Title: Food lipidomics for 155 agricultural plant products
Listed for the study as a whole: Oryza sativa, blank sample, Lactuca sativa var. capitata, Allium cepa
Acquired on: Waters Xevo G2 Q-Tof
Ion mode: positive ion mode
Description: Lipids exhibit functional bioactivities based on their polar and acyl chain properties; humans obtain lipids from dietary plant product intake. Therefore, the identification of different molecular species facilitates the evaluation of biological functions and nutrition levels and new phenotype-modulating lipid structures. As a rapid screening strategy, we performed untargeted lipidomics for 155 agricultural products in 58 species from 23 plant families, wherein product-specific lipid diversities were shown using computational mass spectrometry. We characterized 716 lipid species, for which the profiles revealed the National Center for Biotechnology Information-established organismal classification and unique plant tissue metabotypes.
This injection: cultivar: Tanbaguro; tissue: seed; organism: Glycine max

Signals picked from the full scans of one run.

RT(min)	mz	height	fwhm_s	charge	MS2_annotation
8.82	990.8669	6.7e3	9	-
8.82	965.6550	5.2e3	7	-
8.82	1004.8842	3.7e3	9	1
8.82	575.5014	3.4e3	11	-
8.89	601.5152	3.4e3	13	-
8.92	900.8008	5.4e6	13	1
8.92	901.1678	1.4e5	8	1
8.92	901.6837	9.7e4	12	1
8.92	901.9406	6.9e4	10	-
8.92	904.1464	4.5e4	8	-
8.92	902.4139	3.3e4	8	-
8.92	904.3863	2.3e4	8	-
8.92	901.3694	1.2e4	13	-
8.92	904.6379	9.6e3	8	-
8.95	941.8263	8.5e4	13	1
8.95	900.9445	3.3e4	11	-
8.95	1016.8836	6.7e3	15	-
8.95	991.6721	5.9e3	13	1
8.95	989.6740	4.9e3	13	1
8.95	901.2658	4.4e3	8	-
8.99	1030.8954	4.5e3	15	-
8.99	971.8405	4.1e3	15	-
9.02	926.8135	4.6e5	13	1	C59H104O6 [M+NH4]+
9.02	862.7822	8.4e4	9	1	TG 51:2, C54H100O6 [M+NH4]+
9.02	970.8497	3.5e3	15	-
9.02	906.7643	3.3e3	13	-
9.07	967.8428	1.2e4	11	1
9.07	940.8290	2.1e3	13	-
9.10	888.7969	3.4e5	9	1	TG 53:3, C56H102O6 [M+NH4]+
9.10	889.8000	2.1e5	11	1
9.10	824.7661	1.8e4	11	-
9.10	391.2822	3.6e3	13	1
9.10	956.8473	2.6e3	11	-
9.10	955.8394	2.3e3	15	-
9.13	850.7817	1.5e6	8	1
9.13	914.8125	9.3e4	8	1
9.13	897.7551	2.3e3	30	-
9.17	577.5182	4.6e3	8	-
9.20	876.7984	4.0e6	9	1	TG 52:2, C55H102O6 [M+NH4]+
9.20	917.8256	7.0e4	9	1	C57H109N2O6+
9.20	877.6858	6.3e4	9	-
9.20	877.1246	1.7e4	9	-
9.20	992.8812	5.7e3	9	1
9.20	967.6711	3.1e3	9	-
9.20	965.6723	2.9e3	11	-
9.20	876.3582	2.6e3	9	-
9.20	1007.8974	2.6e3	9	-
9.24	878.3668	2.5e3	11	-
9.28	991.6885	4.6e3	13	1
9.28	902.3722	4.6e3	15	-
9.31	902.8142	4.4e6	13	1	TG 54:3, C57H104O6 [M+NH4]+
9.31	903.1822	9.4e4	11	1
9.31	943.8402	7.9e4	13	1	C59H111N2O6+
9.31	903.6997	7.4e4	11	1
9.31	904.9272	6.6e4	9	-
9.31	903.9560	4.6e4	11	-
9.31	906.1623	2.2e4	9	-
9.31	905.4172	1.6e4	11	-
9.31	904.4281	1.5e4	13	-
9.31	952.8292	1.0e4	9	1
9.31	1018.8958	6.4e3	13	1
9.31	993.6859	5.8e3	15	1
9.35	903.9153	2.3e4	9	-
9.35	903.4152	9.0e3	13	-
9.35	1032.9132	4.9e3	11	1
9.35	972.8578	4.1e3	17	1
9.38	907.7564	3.3e3	13	-
9.38	923.7414	2.4e3	12	-
9.42	864.7990	3.4e4	8	1
9.42	940.8296	2.0e4	8	1
9.42	908.7681	3.4e3	11	1
9.45	890.8139	1.3e5	11	1	TG 53:2, C56H104O6 [M+NH4]+
9.48	928.8296	8.6e5	11	1	TG 56:4, C59H106O6 [M+NH4]+
9.48	969.8566	2.9e4	11	1	C61H113N2O6+
9.48	872.7678	3.6e3	19	-
9.48	998.8729	3.0e3	11	-
9.52	916.8285	5.8e4	10	1	TG 55:3, C58H106O6 [M+NH4]+
9.52	933.7785	1.0e4	10	1
9.52	896.7666	5.4e3	21	1
9.52	949.7581	3.8e3	10	1
9.52	895.7628	2.3e3	15	-
9.56	852.7988	8.3e3	10	-
9.56	706.6479	5.5e3	12	-
9.56	692.6326	3.5e3	6	-
9.56	419.3107	2.5e3	21	-
9.59	966.8481	4.6e3	12	-
9.62	878.8140	8.6e5	11	1	TG 52:1, C55H104O6 [M+NH4]+
9.62	919.8411	2.8e4	11	1	C57H111N2O6+
9.62	996.8803	5.3e3	9	-
9.62	884.7698	4.3e3	8	-
9.62	994.8974	3.4e3	8	-
9.62	959.8131	2.4e3	15	-
9.66	954.8453	2.4e5	11	1	TG 58:5, C61H108O6 [M+NH4]+
9.69	906.6945	5.8e3	11	-
9.69	905.4875	3.5e3	13	-
9.69	909.8486	3.0e3	15	-
9.73	904.8309	2.0e6	11	1	TG 54:2, C57H106O6 [M+NH4]+
9.73	942.8473	5.9e4	9	1	TG 57:4, C60H108O6 [M+NH4]+
9.73	945.8585	4.8e4	13	1	C59H113N2O6+
9.73	694.6477	1.8e4	11	1
